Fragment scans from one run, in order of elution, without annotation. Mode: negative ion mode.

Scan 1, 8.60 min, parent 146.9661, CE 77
mz | intensity
:-: | :-:
45.993 | 41
61.988 | 1000

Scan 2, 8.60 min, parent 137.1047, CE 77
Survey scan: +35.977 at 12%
mz | intensity
:-: | :-:
93.035 | 123
93.046 | 68
137.105 | 1000

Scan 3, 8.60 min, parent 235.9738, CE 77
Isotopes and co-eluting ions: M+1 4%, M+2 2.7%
mz | intensity
:-: | :-:
59.014 | 1000
94.992 | 132
103.360 | 104
104.833 | 92
108.788 | 93
128.283 | 88
214.353 | 96

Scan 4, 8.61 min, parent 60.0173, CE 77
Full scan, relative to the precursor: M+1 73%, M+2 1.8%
mz | intensity
:-: | :-:
60.017 | 1000

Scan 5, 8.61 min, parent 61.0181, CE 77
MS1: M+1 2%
mz | intensity
:-: | :-:
61.018 | 1000

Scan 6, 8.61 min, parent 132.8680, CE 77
mz | intensity
:-: | :-:
43.350 | 29
61.061 | 34
72.377 | 28
75.041 | 30
81.559 | 30
86.641 | 27
125.563 | 29
132.868 | 1000

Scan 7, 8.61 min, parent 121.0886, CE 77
mz | intensity
:-: | :-:
57.238 | 85
87.068 | 79
121.089 | 1000

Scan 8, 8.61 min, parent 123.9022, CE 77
mz | intensity
:-: | :-:
90.375 | 61
94.030 | 62
95.710 | 79
123.902 | 1000

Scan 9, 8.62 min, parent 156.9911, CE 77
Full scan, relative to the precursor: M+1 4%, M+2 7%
mz | intensity
:-: | :-:
59.014 | 1000

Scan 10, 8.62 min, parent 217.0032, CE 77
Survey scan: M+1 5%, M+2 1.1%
mz | intensity
:-: | :-:
59.014 | 1000
174.993 | 365
217.003 | 97

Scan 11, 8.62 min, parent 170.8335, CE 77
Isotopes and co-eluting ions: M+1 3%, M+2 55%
mz | intensity
:-: | :-:
51.866 | 259
58.555 | 315
73.851 | 285
88.936 | 292
116.373 | 287
170.833 | 1000

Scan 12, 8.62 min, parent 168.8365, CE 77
mz | intensity
:-: | :-:
95.467 | 299
110.217 | 306
132.640 | 282
140.248 | 290
168.837 | 1000

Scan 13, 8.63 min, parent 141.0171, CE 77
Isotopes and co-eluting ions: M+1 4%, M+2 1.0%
mz | intensity
:-: | :-:
59.014 | 1000

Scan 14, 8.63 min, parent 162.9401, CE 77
mz | intensity
:-: | :-:
43.441 | 87
61.988 | 1000
66.671 | 95
128.225 | 94

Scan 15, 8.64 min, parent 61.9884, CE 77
mz | intensity
:-: | :-:
45.994 | 64
61.988 | 1000

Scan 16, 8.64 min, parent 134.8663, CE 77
mz | intensity
:-: | :-:
92.026 | 30
99.926 | 45
134.866 | 1000

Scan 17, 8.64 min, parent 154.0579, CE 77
mz | intensity
:-: | :-:
48.000 | 1000
48.756 | 142
57.361 | 178
80.372 | 160
89.158 | 152
106.998 | 155

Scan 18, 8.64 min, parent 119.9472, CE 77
mz | intensity
:-: | :-:
41.130 | 86
41.556 | 76
46.561 | 80
47.789 | 71
48.704 | 96
50.112 | 81
61.988 | 1000

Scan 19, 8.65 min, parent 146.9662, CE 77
mz | intensity
:-: | :-:
61.988 | 1000

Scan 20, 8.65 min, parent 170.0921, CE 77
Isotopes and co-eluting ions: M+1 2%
mz | intensity
:-: | :-:
42.858 | 225
45.801 | 234
51.524 | 225
52.629 | 218
63.340 | 262
63.458 | 211
72.009 | 375
153.066 | 1000
170.092 | 401

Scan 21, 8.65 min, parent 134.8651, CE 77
mz | intensity
:-: | :-:
92.025 | 35
99.926 | 49
134.866 | 1000

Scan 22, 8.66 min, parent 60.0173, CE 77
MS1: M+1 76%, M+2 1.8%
mz | intensity
:-: | :-:
60.017 | 1000

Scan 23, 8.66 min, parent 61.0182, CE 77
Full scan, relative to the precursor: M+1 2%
mz | intensity
:-: | :-:
59.053 | 6
61.018 | 1000

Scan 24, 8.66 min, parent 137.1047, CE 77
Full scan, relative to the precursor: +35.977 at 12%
mz | intensity
:-: | :-:
75.960 | 49
84.017 | 57
93.035 | 61
94.981 | 58
100.048 | 44
100.058 | 50
137.105 | 1000

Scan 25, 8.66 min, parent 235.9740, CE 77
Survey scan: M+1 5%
mz | intensity
:-: | :-:
59.014 | 1000
60.662 | 144
101.957 | 145
117.904 | 131
118.583 | 127
151.393 | 124

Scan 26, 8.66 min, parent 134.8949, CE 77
mz | intensity
:-: | :-:
86.091 | 59
92.026 | 58
99.926 | 112
101.873 | 51
134.895 | 1000

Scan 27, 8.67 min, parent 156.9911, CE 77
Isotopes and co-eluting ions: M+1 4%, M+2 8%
mz | intensity
:-: | :-:
59.014 | 1000

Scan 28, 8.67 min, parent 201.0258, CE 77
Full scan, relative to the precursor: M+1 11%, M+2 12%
mz | intensity
:-: | :-:
59.014 | 1000
157.037 | 56
201.025 | 56

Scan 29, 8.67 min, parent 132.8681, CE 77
mz | intensity
:-: | :-:
45.224 | 22
47.353 | 23
91.912 | 22
93.133 | 23
93.220 | 23
132.868 | 1000

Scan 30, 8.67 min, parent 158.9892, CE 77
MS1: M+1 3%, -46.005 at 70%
mz | intensity
:-: | :-:
59.014 | 1000
96.880 | 141
99.926 | 297
114.950 | 228
116.929 | 590

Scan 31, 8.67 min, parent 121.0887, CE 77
mz | intensity
:-: | :-:
50.944 | 96
111.854 | 99
112.138 | 116
121.089 | 1000

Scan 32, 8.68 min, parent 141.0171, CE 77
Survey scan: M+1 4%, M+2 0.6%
mz | intensity
:-: | :-:
59.014 | 1000

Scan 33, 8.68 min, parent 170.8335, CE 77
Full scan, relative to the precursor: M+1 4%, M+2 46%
mz | intensity
:-: | :-:
43.069 | 106
45.706 | 97
60.552 | 94
77.858 | 85
89.563 | 91
117.924 | 89
170.834 | 1000

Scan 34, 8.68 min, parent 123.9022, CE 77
mz | intensity
:-: | :-:
40.369 | 68
58.565 | 64
119.098 | 71
123.902 | 1000

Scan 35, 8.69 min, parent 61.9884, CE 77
mz | intensity
:-: | :-:
45.994 | 64
61.988 | 1000

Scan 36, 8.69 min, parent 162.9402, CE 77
mz | intensity
:-: | :-:
61.989 | 1000
88.993 | 140
89.000 | 153
109.955 | 140

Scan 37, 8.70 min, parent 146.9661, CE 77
mz | intensity
:-: | :-:
61.988 | 1000

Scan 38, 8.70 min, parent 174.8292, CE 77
mz | intensity
:-: | :-:
122.095 | 306
132.347 | 356
174.829 | 1000

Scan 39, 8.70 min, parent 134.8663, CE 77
mz | intensity
:-: | :-:
56.000 | 20
92.026 | 39
99.926 | 109
123.112 | 23
134.866 | 1000

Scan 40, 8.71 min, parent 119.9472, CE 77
mz | intensity
:-: | :-:
49.480 | 79
61.988 | 1000
68.247 | 85
96.359 | 83

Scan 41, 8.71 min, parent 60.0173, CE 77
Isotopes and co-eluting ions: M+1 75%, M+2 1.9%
mz | intensity
:-: | :-:
60.017 | 1000

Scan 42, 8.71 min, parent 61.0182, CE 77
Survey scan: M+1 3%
mz | intensity
:-: | :-:
61.018 | 1000

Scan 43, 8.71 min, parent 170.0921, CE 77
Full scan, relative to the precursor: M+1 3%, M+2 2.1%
mz | intensity
:-: | :-:
59.784 | 229
67.650 | 214
72.009 | 660
77.512 | 205
153.066 | 1000
170.092 | 737

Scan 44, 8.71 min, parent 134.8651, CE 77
mz | intensity
:-: | :-:
48.963 | 19
62.074 | 19
92.026 | 24
99.926 | 71
134.866 | 1000

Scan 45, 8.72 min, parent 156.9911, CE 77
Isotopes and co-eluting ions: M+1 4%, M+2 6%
mz | intensity
:-: | :-:
59.014 | 1000

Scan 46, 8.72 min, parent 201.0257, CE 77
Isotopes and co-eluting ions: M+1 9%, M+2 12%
mz | intensity
:-: | :-:
59.014 | 1000
157.036 | 62
201.026 | 50

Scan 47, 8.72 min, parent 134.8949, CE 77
mz | intensity
:-: | :-:
49.961 | 32
92.026 | 32
99.926 | 134
134.895 | 1000

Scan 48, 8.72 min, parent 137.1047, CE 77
mz | intensity
:-: | :-:
66.949 | 62
94.981 | 72
99.926 | 127
137.105 | 1000

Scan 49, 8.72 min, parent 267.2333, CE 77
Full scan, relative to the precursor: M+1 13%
mz | intensity
:-: | :-:
58.491 | 116
267.234 | 1000

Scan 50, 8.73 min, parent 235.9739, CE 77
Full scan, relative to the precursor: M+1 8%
mz | intensity
:-: | :-:
55.551 | 103
59.014 | 1000
138.259 | 119
156.676 | 128

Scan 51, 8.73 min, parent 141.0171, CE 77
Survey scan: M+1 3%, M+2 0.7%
mz | intensity
:-: | :-:
59.014 | 1000

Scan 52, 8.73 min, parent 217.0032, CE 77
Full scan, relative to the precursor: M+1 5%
mz | intensity
:-: | :-:
59.014 | 1000
174.993 | 274
217.004 | 76

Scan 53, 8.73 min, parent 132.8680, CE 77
mz | intensity
:-: | :-:
45.903 | 20
132.868 | 1000

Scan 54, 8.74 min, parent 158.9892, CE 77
mz | intensity
:-: | :-:
59.014 | 1000
99.926 | 448
114.950 | 302
116.929 | 793

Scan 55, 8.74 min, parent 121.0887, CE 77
mz | intensity
:-: | :-:
42.091 | 83
46.488 | 104
62.092 | 74
71.784 | 89
121.089 | 1000

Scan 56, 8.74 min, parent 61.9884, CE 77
mz | intensity
:-: | :-:
45.994 | 66
61.988 | 1000

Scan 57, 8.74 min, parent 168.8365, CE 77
mz | intensity
:-: | :-:
80.679 | 114
89.634 | 121
126.951 | 100
168.836 | 1000

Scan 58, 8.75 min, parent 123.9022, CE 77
mz | intensity
:-: | :-:
41.015 | 79
53.086 | 72
121.833 | 84
123.902 | 1000

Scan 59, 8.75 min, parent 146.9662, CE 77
mz | intensity
:-: | :-:
61.988 | 1000

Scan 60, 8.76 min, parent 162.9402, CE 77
mz | intensity
:-: | :-:
44.383 | 156
44.672 | 136
46.466 | 138
61.988 | 1000
65.258 | 151
74.186 | 139
106.269 | 149

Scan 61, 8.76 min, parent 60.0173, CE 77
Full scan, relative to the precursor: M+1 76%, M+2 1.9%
mz | intensity
:-: | :-:
60.017 | 1000

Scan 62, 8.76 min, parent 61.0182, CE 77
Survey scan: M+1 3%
mz | intensity
:-: | :-:
61.018 | 1000

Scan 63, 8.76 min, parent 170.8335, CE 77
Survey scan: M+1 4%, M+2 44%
mz | intensity
:-: | :-:
43.036 | 66
45.953 | 75
75.962 | 67
82.031 | 66
170.834 | 1000

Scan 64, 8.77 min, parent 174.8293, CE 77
mz | intensity
:-: | :-:
40.179 | 266
74.897 | 285
75.258 | 254
147.536 | 245
174.829 | 1000

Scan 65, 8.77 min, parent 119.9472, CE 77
mz | intensity
:-: | :-:
52.663 | 58
54.204 | 56
61.989 | 1000

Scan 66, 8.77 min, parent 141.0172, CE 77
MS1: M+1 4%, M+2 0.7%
mz | intensity
:-: | :-:
56.904 | 184
59.014 | 1000
60.017 | 699
77.065 | 136

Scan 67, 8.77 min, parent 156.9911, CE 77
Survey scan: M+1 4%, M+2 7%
mz | intensity
:-: | :-:
59.014 | 1000

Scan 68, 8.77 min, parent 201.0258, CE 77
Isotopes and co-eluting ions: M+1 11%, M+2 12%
mz | intensity
:-: | :-:
59.014 | 1000
157.037 | 57
201.026 | 50

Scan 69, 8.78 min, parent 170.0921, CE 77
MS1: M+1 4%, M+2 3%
mz | intensity
:-: | :-:
51.665 | 267
62.540 | 348
72.009 | 415
148.515 | 269
153.066 | 1000
170.092 | 569

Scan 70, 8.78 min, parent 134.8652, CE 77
mz | intensity
:-: | :-:
92.026 | 37
100.137 | 25
134.866 | 1000

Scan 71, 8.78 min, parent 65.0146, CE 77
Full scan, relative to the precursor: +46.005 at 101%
mz | intensity
:-: | :-:
52.127 | 79
65.015 | 1000

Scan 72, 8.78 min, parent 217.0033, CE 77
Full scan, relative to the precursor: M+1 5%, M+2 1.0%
mz | intensity
:-: | :-:
59.014 | 1000
174.993 | 338
217.003 | 134

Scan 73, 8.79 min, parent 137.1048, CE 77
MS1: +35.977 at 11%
mz | intensity
:-: | :-:
52.255 | 60
93.035 | 71
93.604 | 59
137.105 | 1000

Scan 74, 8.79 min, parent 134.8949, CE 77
mz | intensity
:-: | :-:
46.561 | 759
46.994 | 796
50.592 | 731
52.402 | 834
53.122 | 1000
122.209 | 769

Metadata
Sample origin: Escherichia coli
MS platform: Thermo Orbitrap Exploris 240
Material: bacterial cell pellet
Strain: clinical isolate
Time: 0 h
Dose: 4x MIC
Data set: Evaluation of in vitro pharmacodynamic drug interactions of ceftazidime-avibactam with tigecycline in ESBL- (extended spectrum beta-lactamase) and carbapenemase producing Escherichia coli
